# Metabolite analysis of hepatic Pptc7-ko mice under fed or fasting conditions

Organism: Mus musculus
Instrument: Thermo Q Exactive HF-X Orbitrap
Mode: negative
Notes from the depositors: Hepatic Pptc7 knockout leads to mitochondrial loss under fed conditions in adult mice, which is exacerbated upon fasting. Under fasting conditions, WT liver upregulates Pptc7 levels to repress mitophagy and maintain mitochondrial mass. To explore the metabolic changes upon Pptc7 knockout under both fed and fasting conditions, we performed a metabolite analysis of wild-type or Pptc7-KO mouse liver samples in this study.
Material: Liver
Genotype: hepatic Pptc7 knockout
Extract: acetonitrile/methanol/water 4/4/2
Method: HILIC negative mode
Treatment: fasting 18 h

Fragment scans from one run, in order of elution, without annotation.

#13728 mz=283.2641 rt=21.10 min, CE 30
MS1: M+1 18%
strong (>30%): 283.2641
weak (<5%): 201.0248

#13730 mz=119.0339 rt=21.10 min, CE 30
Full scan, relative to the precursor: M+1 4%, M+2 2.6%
strong (>30%): 60.5652 61.6876 62.2541 68.7651 77.0912

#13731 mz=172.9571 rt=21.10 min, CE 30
strong (>30%): 154.9465
medium (5-30%): 172.9572

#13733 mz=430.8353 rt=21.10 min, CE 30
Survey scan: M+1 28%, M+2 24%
strong (>30%): 412.8248

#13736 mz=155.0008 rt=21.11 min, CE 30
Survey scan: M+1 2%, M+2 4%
strong (>30%): 59.0127

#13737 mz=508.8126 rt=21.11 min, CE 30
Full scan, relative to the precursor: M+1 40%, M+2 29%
strong (>30%): 490.8021 508.8129
weak (<5%): 412.8254

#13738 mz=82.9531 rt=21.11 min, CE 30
strong (>30%): 82.9531
weak (<5%): 66.9582

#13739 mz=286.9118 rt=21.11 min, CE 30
strong (>30%): 232.9245

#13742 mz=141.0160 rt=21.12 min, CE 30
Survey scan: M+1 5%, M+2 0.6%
strong (>30%): 59.0127
medium (5-30%): 54.7465 56.0678 61.4586 65.4070 65.8643 86.4478 107.1927 109.6561 132.7198 134.1075

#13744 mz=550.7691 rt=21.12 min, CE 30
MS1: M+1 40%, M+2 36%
strong (>30%): 532.7583 550.7692
medium (5-30%): 274.8804
weak (<5%): 54.0047 75.0357 141.0158 173.1745 178.0237 213.7480 227.9729 263.0188 269.0081 273.9290 275.1898 522.8080 532.8042

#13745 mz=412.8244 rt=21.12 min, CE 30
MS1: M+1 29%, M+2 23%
strong (>30%): 412.8248
weak (<5%): 82.9531

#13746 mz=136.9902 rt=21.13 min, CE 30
strong (>30%): 94.9797
medium (5-30%): 76.9691
weak (<5%): 66.0217

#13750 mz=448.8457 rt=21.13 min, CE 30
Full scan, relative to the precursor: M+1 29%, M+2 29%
strong (>30%): 412.8250

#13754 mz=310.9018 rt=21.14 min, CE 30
strong (>30%): 274.8810 292.8915

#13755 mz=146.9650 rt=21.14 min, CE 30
strong (>30%): 61.9873
medium (5-30%): 51.9728 60.3128 61.6671 65.5121 81.1271 83.7407 94.7013

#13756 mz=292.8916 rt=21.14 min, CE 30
strong (>30%): 274.8808
medium (5-30%): 232.9244 292.8914

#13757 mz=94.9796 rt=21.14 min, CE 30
strong (>30%): 76.9689
medium (5-30%): 94.9796

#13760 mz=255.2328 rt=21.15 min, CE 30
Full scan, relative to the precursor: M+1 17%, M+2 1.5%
strong (>30%): 255.2328
medium (5-30%): 154.9465 172.9572
weak (<5%): 176.9285 194.9393 236.9377

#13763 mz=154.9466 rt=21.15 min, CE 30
strong (>30%): 59.0128
medium (5-30%): 154.9464

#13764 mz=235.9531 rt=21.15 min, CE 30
strong (>30%): 61.9873
weak (<5%): 217.9089

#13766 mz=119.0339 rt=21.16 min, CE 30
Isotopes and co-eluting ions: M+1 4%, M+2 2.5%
strong (>30%): 57.5550 63.3346 70.4907 80.0892 89.5010 94.0288 103.9787 104.1911 107.2717

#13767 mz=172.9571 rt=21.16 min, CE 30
strong (>30%): 154.9465
medium (5-30%): 172.9572

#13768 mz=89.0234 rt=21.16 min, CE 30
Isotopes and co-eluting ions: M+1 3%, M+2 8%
strong (>30%): 89.0234
weak (<5%): 50.2139 71.0128 87.0078

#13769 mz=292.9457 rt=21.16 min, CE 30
strong (>30%): 274.8809
medium (5-30%): 232.9245

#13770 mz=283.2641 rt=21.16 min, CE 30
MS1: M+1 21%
strong (>30%): 283.2642
weak (<5%): 201.0249

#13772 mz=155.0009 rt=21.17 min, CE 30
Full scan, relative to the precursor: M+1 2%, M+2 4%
strong (>30%): 59.0127

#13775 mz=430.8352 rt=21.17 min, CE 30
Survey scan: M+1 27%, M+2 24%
strong (>30%): 412.8249

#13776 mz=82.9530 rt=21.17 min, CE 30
strong (>30%): 82.9531
weak (<5%): 66.9581

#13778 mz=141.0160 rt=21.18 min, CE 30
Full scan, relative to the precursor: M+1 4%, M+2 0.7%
strong (>30%): 59.0127
medium (5-30%): 77.0966 115.8401 121.0401

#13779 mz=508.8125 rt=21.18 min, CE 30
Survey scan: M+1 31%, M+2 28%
strong (>30%): 490.8019 508.8126
weak (<5%): 412.8247

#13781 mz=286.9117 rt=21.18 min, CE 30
strong (>30%): 232.9245

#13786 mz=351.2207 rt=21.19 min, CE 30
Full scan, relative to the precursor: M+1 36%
strong (>30%): 116.9276 255.2328
medium (5-30%): 274.8807 292.8914 314.8741
weak (<5%): 332.8439

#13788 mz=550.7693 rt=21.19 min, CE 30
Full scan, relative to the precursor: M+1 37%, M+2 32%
strong (>30%): 532.7581 550.7692
medium (5-30%): 226.9426 274.8802
weak (<5%): 72.8869 116.8556 219.9097 222.2404 300.0590 355.1403 462.0232 466.1182

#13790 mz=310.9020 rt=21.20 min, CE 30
strong (>30%): 274.8810 292.8915

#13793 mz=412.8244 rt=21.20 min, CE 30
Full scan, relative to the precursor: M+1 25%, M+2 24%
strong (>30%): 412.8249
weak (<5%): 82.9531 254.9065 370.8678

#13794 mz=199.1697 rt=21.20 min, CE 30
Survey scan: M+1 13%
strong (>30%): 199.1698
weak (<5%): 155.1069

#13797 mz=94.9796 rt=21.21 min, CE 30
strong (>30%): 76.9690
medium (5-30%): 94.9796

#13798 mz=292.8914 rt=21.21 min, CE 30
strong (>30%): 274.8808
medium (5-30%): 232.9244 292.8914

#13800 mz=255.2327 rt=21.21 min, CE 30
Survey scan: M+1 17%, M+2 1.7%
strong (>30%): 255.2328
medium (5-30%): 154.9464 172.9571
weak (<5%): 194.9392 236.9375

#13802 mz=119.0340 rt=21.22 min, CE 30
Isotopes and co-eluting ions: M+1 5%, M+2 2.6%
strong (>30%): 55.5699 64.8466 77.5819 85.8830 94.0292 95.6912 108.2784 109.0789

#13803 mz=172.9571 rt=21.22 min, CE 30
strong (>30%): 154.9466
medium (5-30%): 172.9573

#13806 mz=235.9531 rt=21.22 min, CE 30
strong (>30%): 61.9873

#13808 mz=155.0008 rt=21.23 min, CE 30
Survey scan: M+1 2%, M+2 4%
strong (>30%): 59.0127

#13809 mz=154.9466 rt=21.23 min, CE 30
strong (>30%): 59.0128
medium (5-30%): 154.9465

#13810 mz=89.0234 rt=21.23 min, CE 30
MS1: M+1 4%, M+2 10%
strong (>30%): 89.0234
weak (<5%): 69.9684 71.0127 87.0075

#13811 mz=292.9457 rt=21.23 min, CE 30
strong (>30%): 274.8808
medium (5-30%): 232.9243

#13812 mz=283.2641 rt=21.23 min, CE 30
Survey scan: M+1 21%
strong (>30%): 283.2642
weak (<5%): 201.0246

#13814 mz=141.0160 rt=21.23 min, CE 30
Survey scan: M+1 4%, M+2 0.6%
strong (>30%): 59.0127
medium (5-30%): 80.8992 116.9041 121.9887

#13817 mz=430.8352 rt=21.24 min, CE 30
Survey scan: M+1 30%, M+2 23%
strong (>30%): 412.8249

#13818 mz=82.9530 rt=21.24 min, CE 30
strong (>30%): 82.9531
weak (<5%): 66.9581

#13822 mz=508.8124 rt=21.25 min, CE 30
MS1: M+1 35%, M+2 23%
strong (>30%): 490.8019 508.8125
weak (<5%): 412.8246

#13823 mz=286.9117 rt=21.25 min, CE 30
strong (>30%): 232.9243

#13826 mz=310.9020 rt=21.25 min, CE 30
strong (>30%): 274.8810 292.8916

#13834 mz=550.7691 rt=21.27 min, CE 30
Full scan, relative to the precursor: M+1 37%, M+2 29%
strong (>30%): 532.7582 550.7690
medium (5-30%): 274.8810
weak (<5%): 85.8840 194.1421 227.9711 227.9815 234.1639 382.1740 399.1941 528.8412

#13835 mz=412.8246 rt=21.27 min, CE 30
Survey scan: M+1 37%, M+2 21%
strong (>30%): 412.8250
weak (<5%): 82.9531 370.8690

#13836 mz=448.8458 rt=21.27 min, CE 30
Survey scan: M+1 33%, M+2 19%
strong (>30%): 412.8250

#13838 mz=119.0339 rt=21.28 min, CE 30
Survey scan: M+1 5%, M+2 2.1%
strong (>30%): 57.8432 85.3977

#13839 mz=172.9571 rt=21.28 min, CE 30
strong (>30%): 154.9465
medium (5-30%): 172.9572

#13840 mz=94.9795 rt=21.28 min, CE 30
strong (>30%): 76.9690
medium (5-30%): 94.9796

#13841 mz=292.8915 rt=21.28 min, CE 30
strong (>30%): 274.8808
medium (5-30%): 232.9244 292.8914

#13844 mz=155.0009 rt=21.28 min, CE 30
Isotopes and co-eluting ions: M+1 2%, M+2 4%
strong (>30%): 59.0127

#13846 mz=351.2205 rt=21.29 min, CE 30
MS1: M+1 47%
strong (>30%): 116.9275 255.2326
medium (5-30%): 274.8808 292.8912 314.8732 332.8440
weak (<5%): 269.2490 294.8878

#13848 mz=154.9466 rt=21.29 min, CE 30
strong (>30%): 59.0127
medium (5-30%): 154.9465

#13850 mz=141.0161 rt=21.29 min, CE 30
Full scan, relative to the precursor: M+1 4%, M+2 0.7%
strong (>30%): 59.0127 122.3760
medium (5-30%): 58.1528 81.9321 111.5096

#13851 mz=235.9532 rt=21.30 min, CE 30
strong (>30%): 61.9873
weak (<5%): 217.9093

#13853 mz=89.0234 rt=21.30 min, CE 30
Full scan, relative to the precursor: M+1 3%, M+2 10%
strong (>30%): 89.0234
weak (<5%): 71.0127 79.9294 83.0339 87.0077

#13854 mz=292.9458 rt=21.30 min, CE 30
strong (>30%): 274.8807
medium (5-30%): 232.9243

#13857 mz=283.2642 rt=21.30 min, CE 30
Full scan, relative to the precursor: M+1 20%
strong (>30%): 283.2640
weak (<5%): 201.0249

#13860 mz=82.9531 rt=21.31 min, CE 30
strong (>30%): 82.9531
weak (<5%): 66.9581

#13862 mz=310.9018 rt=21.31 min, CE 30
strong (>30%): 274.8807 292.8913

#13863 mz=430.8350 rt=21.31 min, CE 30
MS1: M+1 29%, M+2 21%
strong (>30%): 412.8248

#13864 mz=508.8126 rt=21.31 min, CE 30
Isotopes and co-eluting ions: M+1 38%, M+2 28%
strong (>30%): 490.8018 508.8125
medium (5-30%): 412.8244

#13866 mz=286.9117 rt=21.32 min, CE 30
strong (>30%): 232.9244

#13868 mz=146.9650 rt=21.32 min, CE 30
strong (>30%): 61.9873
medium (5-30%): 75.0932 80.0635 109.0190 109.9792
